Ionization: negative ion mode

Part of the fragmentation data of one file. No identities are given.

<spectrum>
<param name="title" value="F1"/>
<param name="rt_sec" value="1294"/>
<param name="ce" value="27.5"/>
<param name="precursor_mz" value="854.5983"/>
<mz>61.988</mz>
<height>100.00</height>
</spectrum>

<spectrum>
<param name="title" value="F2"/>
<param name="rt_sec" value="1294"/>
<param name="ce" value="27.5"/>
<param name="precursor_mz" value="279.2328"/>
<mz>181.009 206.989 279.233</mz>
<height>2.11 4.47 100.00</height>
</spectrum>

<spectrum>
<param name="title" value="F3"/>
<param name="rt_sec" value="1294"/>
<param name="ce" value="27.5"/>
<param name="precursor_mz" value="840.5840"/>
<mz>61.988</mz>
<height>100.00</height>
</spectrum>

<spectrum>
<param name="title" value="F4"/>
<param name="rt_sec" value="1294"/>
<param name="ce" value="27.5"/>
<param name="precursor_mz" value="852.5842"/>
<mz>61.988</mz>
<height>100.00</height>
</spectrum>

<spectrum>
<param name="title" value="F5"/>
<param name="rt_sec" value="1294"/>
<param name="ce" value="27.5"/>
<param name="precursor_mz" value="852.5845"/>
<mz>61.988</mz>
<height>100.00</height>
</spectrum>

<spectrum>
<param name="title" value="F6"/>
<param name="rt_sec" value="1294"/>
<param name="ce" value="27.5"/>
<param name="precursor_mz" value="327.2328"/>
<mz>98.337 283.243 327.231</mz>
<height>42.55 100.00 75.59</height>
</spectrum>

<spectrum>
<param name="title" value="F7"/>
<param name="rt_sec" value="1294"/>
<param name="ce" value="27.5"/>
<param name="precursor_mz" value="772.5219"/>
<mz>61.988</mz>
<height>100.00</height>
</spectrum>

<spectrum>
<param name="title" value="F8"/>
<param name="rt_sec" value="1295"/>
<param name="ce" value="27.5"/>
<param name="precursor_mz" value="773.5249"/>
<mz>61.988 255.233</mz>
<height>100.00 3.92</height>
</spectrum>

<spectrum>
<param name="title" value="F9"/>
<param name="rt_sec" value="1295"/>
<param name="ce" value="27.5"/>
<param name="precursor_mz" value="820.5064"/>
<mz>61.988</mz>
<height>100.00</height>
</spectrum>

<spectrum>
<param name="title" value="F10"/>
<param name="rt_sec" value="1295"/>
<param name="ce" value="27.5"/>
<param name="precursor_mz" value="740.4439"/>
<mz>61.988</mz>
<height>100.00</height>
</spectrum>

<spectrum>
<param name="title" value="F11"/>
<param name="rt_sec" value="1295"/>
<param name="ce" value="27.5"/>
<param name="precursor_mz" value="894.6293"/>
<mz>63.992 98.333</mz>
<height>100.00 91.02</height>
</spectrum>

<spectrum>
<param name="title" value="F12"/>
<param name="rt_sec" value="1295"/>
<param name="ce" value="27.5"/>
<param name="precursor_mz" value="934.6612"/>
<mz>98.336 146.966</mz>
<height>100.00 74.95</height>
</spectrum>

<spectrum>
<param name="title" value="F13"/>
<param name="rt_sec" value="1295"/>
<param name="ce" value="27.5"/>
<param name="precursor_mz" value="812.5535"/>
<mz>61.988</mz>
<height>100.00</height>
</spectrum>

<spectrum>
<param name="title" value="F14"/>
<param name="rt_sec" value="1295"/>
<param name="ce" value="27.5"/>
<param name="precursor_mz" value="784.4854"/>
<mz>61.988</mz>
<height>100.00</height>
</spectrum>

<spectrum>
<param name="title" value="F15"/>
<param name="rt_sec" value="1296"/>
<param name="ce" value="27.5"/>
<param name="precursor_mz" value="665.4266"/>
<mz>61.988 171.103 255.233</mz>
<height>100.00 3.69 10.84</height>
</spectrum>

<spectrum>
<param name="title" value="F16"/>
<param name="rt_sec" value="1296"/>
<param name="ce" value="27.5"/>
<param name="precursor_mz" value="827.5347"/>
<mz>61.988</mz>
<height>100.00</height>
</spectrum>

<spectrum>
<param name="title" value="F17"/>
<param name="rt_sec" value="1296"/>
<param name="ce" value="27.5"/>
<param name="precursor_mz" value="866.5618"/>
<mz>61.988</mz>
<height>100.00</height>
</spectrum>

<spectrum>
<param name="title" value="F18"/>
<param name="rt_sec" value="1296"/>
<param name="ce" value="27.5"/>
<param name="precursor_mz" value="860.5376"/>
<mz>61.988</mz>
<height>100.00</height>
</spectrum>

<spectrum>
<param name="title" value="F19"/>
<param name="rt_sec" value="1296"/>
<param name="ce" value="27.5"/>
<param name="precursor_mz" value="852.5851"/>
<mz>61.988</mz>
<height>100.00</height>
</spectrum>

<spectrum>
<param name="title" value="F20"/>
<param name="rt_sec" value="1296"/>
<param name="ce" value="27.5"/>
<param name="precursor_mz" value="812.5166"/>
<mz>61.988</mz>
<height>100.00</height>
</spectrum>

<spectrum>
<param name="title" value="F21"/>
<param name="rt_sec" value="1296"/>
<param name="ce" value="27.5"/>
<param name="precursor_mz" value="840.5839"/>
<mz>61.988</mz>
<height>100.00</height>
</spectrum>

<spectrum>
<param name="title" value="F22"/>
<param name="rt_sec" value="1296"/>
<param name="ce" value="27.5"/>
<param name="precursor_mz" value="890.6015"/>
<mz>61.988</mz>
<height>100.00</height>
</spectrum>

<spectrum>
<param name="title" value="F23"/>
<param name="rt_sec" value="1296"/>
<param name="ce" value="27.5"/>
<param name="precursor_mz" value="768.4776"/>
<mz>61.988</mz>
<height>100.00</height>
</spectrum>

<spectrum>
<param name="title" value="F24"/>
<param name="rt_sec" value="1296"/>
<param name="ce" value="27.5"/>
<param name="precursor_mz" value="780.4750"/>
<mz>61.988</mz>
<height>100.00</height>
</spectrum>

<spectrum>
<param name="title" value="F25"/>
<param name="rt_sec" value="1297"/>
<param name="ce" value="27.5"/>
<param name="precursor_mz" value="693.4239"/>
<mz>61.988 171.103 255.233 281.248</mz>
<height>100.00 5.26 19.19 4.16</height>
</spectrum>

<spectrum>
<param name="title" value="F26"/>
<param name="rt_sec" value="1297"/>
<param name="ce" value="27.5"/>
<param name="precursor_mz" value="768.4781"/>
<mz>61.988</mz>
<height>100.00</height>
</spectrum>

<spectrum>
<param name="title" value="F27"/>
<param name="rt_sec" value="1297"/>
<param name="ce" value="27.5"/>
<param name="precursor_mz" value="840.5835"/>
<mz>61.988</mz>
<height>100.00</height>
</spectrum>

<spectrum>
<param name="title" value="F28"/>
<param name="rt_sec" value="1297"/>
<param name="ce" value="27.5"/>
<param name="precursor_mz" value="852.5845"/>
<mz>61.988 98.335</mz>
<height>100.00 3.21</height>
</spectrum>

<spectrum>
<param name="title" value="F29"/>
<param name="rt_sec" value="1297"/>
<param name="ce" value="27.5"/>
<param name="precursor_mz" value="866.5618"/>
<mz>61.988</mz>
<height>100.00</height>
</spectrum>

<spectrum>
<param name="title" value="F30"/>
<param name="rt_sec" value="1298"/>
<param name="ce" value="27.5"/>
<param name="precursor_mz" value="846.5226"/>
<mz>61.988</mz>
<height>100.00</height>
</spectrum>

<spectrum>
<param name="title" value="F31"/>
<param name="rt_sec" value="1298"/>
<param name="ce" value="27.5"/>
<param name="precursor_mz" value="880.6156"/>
<mz>61.988</mz>
<height>100.00</height>
</spectrum>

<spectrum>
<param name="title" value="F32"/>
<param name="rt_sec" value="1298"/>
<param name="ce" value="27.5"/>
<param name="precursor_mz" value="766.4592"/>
<mz>61.988</mz>
<height>100.00</height>
</spectrum>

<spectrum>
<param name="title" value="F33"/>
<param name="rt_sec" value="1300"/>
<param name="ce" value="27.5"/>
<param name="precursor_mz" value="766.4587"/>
<mz>61.988</mz>
<height>100.00</height>
</spectrum>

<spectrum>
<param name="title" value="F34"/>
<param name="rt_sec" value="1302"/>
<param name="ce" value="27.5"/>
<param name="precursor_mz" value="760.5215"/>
<mz>61.988</mz>
<height>100.00</height>
</spectrum>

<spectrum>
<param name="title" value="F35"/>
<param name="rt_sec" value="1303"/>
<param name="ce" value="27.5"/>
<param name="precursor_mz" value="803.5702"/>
<mz>61.988</mz>
<height>100.00</height>
</spectrum>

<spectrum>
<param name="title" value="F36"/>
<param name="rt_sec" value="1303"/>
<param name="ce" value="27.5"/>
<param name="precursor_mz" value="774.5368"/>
<mz>61.988</mz>
<height>100.00</height>
</spectrum>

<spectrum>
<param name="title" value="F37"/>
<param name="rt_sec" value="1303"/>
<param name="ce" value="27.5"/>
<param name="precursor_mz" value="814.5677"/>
<mz>61.988</mz>
<height>100.00</height>
</spectrum>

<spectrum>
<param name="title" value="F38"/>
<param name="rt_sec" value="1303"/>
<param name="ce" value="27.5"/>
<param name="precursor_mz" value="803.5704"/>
<mz>61.988</mz>
<height>100.00</height>
</spectrum>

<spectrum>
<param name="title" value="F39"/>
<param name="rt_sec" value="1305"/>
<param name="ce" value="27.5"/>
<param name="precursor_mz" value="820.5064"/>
<mz>61.988</mz>
<height>100.00</height>
</spectrum>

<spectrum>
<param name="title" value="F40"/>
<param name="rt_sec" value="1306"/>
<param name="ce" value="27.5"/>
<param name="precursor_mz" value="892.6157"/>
<mz>69.702</mz>
<height>100.00</height>
</spectrum>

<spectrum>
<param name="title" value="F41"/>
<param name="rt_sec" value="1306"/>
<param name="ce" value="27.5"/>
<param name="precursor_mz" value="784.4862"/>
<mz>61.988</mz>
<height>100.00</height>
</spectrum>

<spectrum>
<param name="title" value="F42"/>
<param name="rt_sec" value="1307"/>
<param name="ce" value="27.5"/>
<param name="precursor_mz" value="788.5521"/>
<mz>61.988</mz>
<height>100.00</height>
</spectrum>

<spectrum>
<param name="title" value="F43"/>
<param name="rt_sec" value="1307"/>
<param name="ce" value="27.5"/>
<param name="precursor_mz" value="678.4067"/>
<mz>61.988</mz>
<height>100.00</height>
</spectrum>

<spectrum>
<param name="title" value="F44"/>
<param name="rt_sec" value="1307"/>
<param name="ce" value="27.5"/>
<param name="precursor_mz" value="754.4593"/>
<mz>61.988</mz>
<height>100.00</height>
</spectrum>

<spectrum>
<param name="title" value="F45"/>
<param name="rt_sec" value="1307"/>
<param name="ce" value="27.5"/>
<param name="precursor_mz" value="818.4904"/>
<mz>61.988</mz>
<height>100.00</height>
</spectrum>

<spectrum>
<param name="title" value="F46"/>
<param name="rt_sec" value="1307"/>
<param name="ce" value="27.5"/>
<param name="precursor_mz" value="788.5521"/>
<mz>61.988</mz>
<height>100.00</height>
</spectrum>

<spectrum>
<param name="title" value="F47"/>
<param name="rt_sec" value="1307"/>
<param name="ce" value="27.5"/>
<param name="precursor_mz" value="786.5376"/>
<mz>61.988</mz>
<height>100.00</height>
</spectrum>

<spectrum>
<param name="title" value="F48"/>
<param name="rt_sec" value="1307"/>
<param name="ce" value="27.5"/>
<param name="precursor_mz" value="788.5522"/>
<mz>61.988</mz>
<height>100.00</height>
</spectrum>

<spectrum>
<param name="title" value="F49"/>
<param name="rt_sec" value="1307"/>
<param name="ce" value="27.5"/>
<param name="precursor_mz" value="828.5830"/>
<mz>61.988</mz>
<height>100.00</height>
</spectrum>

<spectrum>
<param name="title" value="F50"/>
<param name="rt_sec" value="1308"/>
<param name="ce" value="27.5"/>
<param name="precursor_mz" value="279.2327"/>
<mz>181.009 206.989 279.233</mz>
<height>2.28 3.83 100.00</height>
</spectrum>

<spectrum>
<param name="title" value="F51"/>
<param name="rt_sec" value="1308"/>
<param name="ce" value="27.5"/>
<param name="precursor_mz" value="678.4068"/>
<mz>61.988</mz>
<height>100.00</height>
</spectrum>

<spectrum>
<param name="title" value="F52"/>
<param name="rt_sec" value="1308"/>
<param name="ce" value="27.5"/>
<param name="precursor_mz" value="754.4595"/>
<mz>61.988</mz>
<height>100.00</height>
</spectrum>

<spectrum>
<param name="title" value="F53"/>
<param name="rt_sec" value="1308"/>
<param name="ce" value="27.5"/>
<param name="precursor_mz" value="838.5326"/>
<mz>61.988</mz>
<height>100.00</height>
</spectrum>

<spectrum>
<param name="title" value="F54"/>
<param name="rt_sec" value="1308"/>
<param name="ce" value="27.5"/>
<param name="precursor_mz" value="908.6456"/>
<mz>63.992 98.339</mz>
<height>93.60 100.00</height>
</spectrum>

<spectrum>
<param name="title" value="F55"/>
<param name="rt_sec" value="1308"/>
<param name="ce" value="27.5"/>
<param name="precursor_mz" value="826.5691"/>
<mz>61.988</mz>
<height>100.00</height>
</spectrum>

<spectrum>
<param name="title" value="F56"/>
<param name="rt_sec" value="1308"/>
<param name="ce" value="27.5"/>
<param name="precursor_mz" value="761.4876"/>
<mz>61.988 255.233</mz>
<height>100.00 4.87</height>
</spectrum>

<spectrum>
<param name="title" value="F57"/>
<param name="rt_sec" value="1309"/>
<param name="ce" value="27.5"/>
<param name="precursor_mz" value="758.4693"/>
<mz>61.988</mz>
<height>100.00</height>
</spectrum>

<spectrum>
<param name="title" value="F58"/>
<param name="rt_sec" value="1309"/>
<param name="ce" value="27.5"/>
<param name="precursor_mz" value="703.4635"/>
<mz>61.988 125.098 171.103 255.233 281.248</mz>
<height>100.00 4.04 7.88 12.23 4.88</height>
</spectrum>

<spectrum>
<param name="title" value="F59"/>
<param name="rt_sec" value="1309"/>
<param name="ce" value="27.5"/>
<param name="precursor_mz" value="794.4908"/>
<mz>61.988</mz>
<height>100.00</height>
</spectrum>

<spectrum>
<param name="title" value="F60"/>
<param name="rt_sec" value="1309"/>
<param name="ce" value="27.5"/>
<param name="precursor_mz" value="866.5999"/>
<mz>61.988</mz>
<height>100.00</height>
</spectrum>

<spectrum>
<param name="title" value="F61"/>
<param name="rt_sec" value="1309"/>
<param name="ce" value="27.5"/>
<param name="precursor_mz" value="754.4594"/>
<mz>61.988</mz>
<height>100.00</height>
</spectrum>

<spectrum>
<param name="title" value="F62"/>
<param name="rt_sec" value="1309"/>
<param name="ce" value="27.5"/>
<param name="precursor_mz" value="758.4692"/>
<mz>61.988</mz>
<height>100.00</height>
</spectrum>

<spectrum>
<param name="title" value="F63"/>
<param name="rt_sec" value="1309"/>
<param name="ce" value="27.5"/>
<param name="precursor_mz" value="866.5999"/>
<mz>61.988</mz>
<height>100.00</height>
</spectrum>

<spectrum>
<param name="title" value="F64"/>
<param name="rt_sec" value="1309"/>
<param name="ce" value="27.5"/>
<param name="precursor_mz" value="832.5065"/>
<mz>61.988</mz>
<height>100.00</height>
</spectrum>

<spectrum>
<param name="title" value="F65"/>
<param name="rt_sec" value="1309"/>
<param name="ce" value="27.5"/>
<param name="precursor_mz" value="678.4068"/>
<mz>61.988</mz>
<height>100.00</height>
</spectrum>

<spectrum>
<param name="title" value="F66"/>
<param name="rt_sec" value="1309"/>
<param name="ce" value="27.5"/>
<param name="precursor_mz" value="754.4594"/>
<mz>61.988</mz>
<height>100.00</height>
</spectrum>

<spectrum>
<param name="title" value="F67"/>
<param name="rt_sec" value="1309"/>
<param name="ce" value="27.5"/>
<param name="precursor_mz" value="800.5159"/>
<mz>61.988</mz>
<height>100.00</height>
</spectrum>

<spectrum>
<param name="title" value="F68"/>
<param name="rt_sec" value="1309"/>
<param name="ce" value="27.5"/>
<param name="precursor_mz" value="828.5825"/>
<mz>61.988</mz>
<height>100.00</height>
</spectrum>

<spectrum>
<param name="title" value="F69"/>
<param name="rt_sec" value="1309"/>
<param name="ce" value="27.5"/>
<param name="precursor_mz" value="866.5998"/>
<mz>61.988</mz>
<height>100.00</height>
</spectrum>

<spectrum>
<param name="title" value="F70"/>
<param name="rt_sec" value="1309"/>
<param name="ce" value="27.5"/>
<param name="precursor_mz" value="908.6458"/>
<mz>63.993 98.335</mz>
<height>94.92 100.00</height>
</spectrum>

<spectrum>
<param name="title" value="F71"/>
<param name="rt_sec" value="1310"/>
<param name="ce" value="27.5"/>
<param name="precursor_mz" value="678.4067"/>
<mz>61.988</mz>
<height>100.00</height>
</spectrum>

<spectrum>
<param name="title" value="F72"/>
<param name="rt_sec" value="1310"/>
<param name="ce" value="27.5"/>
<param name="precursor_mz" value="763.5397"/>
<mz>61.988 72.993 112.985 255.233</mz>
<height>100.00 4.66 4.80 5.04</height>
</spectrum>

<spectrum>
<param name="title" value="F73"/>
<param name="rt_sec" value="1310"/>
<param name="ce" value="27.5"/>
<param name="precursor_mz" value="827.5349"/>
<mz>61.988</mz>
<height>100.00</height>
</spectrum>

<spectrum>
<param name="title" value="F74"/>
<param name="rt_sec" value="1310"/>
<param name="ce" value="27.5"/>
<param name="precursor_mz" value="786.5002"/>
<mz>61.988</mz>
<height>100.00</height>
</spectrum>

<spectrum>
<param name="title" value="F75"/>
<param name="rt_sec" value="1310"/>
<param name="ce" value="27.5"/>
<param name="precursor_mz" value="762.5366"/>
<mz>61.988</mz>
<height>100.00</height>
</spectrum>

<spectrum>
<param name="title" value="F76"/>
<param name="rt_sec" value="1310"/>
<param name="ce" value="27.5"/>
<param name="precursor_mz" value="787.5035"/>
<mz>61.988 255.233</mz>
<height>100.00 3.68</height>
</spectrum>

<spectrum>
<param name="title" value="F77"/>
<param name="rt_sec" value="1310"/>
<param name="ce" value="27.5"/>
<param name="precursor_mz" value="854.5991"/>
<mz>61.988</mz>
<height>100.00</height>
</spectrum>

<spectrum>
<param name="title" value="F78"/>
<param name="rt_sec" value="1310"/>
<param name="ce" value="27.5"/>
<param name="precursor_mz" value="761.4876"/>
<mz>61.988 125.097 227.202 255.234</mz>
<height>100.00 4.18 3.93 4.13</height>
</spectrum>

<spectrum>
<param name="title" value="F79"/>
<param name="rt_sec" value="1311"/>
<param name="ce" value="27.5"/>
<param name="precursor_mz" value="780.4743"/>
<mz>61.988</mz>
<height>100.00</height>
</spectrum>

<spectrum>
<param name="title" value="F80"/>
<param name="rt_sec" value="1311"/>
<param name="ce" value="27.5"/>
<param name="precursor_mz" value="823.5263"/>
<mz>61.988</mz>
<height>100.00</height>
</spectrum>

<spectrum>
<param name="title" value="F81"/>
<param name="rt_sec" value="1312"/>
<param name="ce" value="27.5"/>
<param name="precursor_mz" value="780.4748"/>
<mz>61.988</mz>
<height>100.00</height>
</spectrum>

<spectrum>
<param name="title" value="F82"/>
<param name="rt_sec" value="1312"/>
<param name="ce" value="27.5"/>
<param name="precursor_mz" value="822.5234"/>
<mz>61.988</mz>
<height>100.00</height>
</spectrum>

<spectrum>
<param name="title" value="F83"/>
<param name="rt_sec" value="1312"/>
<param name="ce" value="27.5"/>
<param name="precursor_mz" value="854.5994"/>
<mz>61.988</mz>
<height>100.00</height>
</spectrum>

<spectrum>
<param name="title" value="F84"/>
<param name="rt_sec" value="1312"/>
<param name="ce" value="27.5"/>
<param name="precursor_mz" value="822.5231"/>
<mz>61.988</mz>
<height>100.00</height>
</spectrum>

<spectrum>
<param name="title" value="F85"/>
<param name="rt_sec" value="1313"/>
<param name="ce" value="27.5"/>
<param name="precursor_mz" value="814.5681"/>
<mz>61.988</mz>
<height>100.00</height>
</spectrum>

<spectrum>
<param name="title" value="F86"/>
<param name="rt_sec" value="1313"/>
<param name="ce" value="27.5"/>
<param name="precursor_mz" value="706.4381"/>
<mz>61.988</mz>
<height>100.00</height>
</spectrum>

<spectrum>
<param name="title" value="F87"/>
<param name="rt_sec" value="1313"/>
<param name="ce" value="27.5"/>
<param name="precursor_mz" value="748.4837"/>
<mz>61.988</mz>
<height>100.00</height>
</spectrum>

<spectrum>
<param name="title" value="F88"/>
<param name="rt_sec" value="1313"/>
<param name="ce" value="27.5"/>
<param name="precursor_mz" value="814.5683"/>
<mz>61.988</mz>
<height>100.00</height>
</spectrum>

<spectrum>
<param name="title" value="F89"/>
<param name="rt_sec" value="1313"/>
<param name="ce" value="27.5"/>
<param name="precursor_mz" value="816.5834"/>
<mz>61.988</mz>
<height>100.00</height>
</spectrum>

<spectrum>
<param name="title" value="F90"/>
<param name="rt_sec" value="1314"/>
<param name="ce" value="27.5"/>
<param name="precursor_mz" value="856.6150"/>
<mz>61.988</mz>
<height>100.00</height>
</spectrum>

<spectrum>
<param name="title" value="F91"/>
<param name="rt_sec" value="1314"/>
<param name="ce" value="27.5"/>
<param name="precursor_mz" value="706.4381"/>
<mz>61.988</mz>
<height>100.00</height>
</spectrum>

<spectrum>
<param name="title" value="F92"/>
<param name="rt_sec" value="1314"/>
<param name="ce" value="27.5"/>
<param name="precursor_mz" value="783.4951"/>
<mz>61.988</mz>
<height>100.00</height>
</spectrum>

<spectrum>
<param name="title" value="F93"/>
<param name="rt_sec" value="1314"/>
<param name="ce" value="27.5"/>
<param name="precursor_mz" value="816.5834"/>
<mz>61.988</mz>
<height>100.00</height>
</spectrum>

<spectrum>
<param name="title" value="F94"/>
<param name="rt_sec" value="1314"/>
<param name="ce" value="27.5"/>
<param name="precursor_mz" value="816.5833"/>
<mz>61.988</mz>
<height>100.00</height>
</spectrum>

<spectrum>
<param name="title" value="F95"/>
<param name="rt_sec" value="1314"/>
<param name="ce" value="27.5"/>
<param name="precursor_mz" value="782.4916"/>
<mz>61.988</mz>
<height>100.00</height>
</spectrum>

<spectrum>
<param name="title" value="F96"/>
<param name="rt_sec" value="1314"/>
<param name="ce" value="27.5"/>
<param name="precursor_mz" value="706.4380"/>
<mz>61.988</mz>
<height>100.00</height>
</spectrum>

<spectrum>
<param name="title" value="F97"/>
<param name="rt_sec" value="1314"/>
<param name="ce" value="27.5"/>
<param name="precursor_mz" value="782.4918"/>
<mz>61.988</mz>
<height>100.00</height>
</spectrum>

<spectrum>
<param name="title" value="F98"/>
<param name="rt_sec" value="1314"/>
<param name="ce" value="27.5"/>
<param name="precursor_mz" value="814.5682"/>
<mz>61.988</mz>
<height>100.00</height>
</spectrum>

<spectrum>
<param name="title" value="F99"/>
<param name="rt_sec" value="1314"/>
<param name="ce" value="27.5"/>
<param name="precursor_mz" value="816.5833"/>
<mz>61.988</mz>
<height>100.00</height>
</spectrum>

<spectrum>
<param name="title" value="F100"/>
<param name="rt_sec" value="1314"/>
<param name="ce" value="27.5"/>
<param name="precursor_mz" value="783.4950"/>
<mz>61.988</mz>
<height>100.00</height>
</spectrum>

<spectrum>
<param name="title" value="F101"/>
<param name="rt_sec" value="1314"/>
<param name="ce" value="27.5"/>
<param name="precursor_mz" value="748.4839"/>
<mz>61.988 98.336</mz>
<height>100.00 3.13</height>
</spectrum>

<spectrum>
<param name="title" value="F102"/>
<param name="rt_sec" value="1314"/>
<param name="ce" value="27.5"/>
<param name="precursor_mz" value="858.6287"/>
<mz>61.988</mz>
<height>100.00</height>
</spectrum>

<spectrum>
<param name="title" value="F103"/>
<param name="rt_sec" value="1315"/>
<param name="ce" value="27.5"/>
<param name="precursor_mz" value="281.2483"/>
<mz>281.214 281.248</mz>
<height>6.85 100.00</height>
</spectrum>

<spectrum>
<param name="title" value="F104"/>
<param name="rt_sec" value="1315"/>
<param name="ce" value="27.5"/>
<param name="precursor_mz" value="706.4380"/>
<mz>61.988</mz>
<height>100.00</height>
</spectrum>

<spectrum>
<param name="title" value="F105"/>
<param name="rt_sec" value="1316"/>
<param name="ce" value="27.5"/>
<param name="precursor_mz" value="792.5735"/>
<mz>61.988</mz>
<height>100.00</height>
</spectrum>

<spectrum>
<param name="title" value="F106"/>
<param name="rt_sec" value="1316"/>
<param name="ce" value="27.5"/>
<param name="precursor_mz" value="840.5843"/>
<mz>61.988</mz>
<height>100.00</height>
</spectrum>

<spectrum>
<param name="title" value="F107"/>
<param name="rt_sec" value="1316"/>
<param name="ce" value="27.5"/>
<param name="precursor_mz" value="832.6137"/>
<mz>61.988</mz>
<height>100.00</height>
</spectrum>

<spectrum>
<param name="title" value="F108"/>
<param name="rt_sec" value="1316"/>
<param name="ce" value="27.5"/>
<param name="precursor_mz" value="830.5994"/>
<mz>61.988</mz>
<height>100.00</height>
</spectrum>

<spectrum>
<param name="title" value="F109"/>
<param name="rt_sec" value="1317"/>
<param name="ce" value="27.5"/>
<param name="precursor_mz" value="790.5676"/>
<mz>61.988</mz>
<height>100.00</height>
</spectrum>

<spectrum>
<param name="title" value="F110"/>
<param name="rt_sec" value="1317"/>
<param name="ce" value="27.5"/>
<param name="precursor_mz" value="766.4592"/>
<mz>61.988</mz>
<height>100.00</height>
</spectrum>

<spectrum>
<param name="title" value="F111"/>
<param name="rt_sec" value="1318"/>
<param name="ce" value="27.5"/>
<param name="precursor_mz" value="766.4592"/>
<mz>61.988</mz>
<height>100.00</height>
</spectrum>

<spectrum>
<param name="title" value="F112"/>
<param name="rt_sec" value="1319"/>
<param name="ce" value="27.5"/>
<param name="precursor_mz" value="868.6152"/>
<mz>61.988</mz>
<height>100.00</height>
</spectrum>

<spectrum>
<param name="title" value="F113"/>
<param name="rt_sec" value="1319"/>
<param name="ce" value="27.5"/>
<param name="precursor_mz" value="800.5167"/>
<mz>61.988</mz>
<height>100.00</height>
</spectrum>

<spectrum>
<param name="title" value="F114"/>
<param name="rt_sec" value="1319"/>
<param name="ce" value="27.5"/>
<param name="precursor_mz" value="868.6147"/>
<mz>61.988</mz>
<height>100.00</height>
</spectrum>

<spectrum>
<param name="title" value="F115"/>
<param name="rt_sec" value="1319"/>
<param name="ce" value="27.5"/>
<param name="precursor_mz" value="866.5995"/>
<mz>61.988</mz>
<height>100.00</height>
</spectrum>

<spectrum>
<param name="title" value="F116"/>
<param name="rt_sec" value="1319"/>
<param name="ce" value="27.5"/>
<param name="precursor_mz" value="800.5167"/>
<mz>61.988</mz>
<height>100.00</height>
</spectrum>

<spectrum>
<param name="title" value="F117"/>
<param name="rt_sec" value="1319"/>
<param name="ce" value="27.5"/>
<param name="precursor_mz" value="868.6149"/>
<mz>61.988</mz>
<height>100.00</height>
</spectrum>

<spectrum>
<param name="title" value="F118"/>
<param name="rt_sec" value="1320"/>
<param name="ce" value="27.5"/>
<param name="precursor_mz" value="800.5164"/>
<mz>61.988</mz>
<height>100.00</height>
</spectrum>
